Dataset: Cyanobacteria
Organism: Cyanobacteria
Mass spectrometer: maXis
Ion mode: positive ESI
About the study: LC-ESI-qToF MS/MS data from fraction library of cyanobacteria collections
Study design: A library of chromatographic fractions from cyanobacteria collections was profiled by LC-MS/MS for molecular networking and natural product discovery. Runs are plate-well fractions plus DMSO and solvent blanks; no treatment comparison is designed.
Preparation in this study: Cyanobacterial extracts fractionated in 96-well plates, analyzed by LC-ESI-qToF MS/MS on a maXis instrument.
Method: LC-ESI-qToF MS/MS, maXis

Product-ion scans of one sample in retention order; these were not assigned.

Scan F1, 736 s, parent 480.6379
peaks = [(371.1670, 100), (443.3080, 79), (158.9594, 71), (320.1763, 71), (477.3359, 67), (477.3881, 67), (471.3633, 64), (450.2443, 61), (464.5058, 61), (216.9515, 60)]

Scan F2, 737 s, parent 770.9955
peaks = [(226.9504, 100), (430.9134, 87), (498.9021, 65), (566.8859, 52), (362.9248, 48), (634.8773, 40), (158.9646, 26), (567.8964, 15), (108.0794, 13), (702.8705, 11)]

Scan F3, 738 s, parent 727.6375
peaks = [(685.4355, 100), (686.4375, 48), (687.4407, 10)]

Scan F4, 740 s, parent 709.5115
peaks = [(495.2643, 100), (663.4547, 99), (664.4606, 87), (551.3279, 56), (709.5176, 56), (496.2659, 40), (439.2027, 32), (226.9507, 32), (158.9566, 17), (552.3265, 16)]

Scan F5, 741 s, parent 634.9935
peaks = [(226.9509, 100), (362.9274, 84), (430.9152, 69), (158.9628, 36), (498.9034, 27), (633.4203, 19), (363.9244, 11), (499.9004, 11), (432.9192, 11), (284.2637, 10)]

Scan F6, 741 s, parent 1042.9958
peaks = [(226.9510, 100), (362.9256, 54), (430.9120, 51), (906.8209, 44), (838.8398, 31), (363.9350, 26), (634.8772, 25), (158.9637, 22), (227.9487, 16), (383.2839, 15)]

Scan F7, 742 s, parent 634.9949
peaks = [(226.9501, 100), (158.9628, 46), (362.9267, 44), (430.9156, 31), (633.4189, 17), (498.9005, 12), (431.3655, 11), (363.9243, 10), (431.9153, 7), (294.9398, 7)]

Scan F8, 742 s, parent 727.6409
peaks = [(685.4376, 100), (686.4404, 45), (687.4427, 12), (688.4444, 3)]

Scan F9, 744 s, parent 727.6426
peaks = [(685.4362, 100), (686.4388, 46), (687.4437, 16), (226.9514, 5)]

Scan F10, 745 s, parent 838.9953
peaks = [(226.9508, 100), (566.8896, 32), (158.9635, 29), (702.8636, 24), (634.8793, 22), (430.9134, 22), (362.9257, 21), (498.8958, 13), (771.8558, 11), (420.8904, 9)]

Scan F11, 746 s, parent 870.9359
peaks = [(226.9503, 100), (566.8932, 33), (294.9351, 31), (362.9203, 30), (158.9627, 29), (832.2884, 17), (499.8942, 16), (703.8665, 14), (770.8383, 13), (498.9024, 13)]

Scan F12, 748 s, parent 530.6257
peaks = [(226.9498, 100), (362.9290, 39), (294.9355, 19), (528.5479, 18), (363.9333, 18), (158.9636, 17), (528.5318, 14), (223.1628, 12), (462.9889, 12), (235.0723, 11)]

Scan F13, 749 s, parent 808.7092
peaks = [(146.1157, 100), (226.9496, 20), (430.9081, 12), (498.9061, 12), (158.9648, 12), (694.4504, 11), (362.9165, 11), (289.9087, 9), (46.0000, 8), (148.1277, 8)]

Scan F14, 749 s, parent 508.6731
peaks = [(226.9465, 100), (439.1548, 86), (371.1658, 61), (362.9298, 58), (252.8768, 45), (372.1794, 42), (304.8931, 42), (286.2928, 39), (158.9594, 38), (195.9823, 38)]
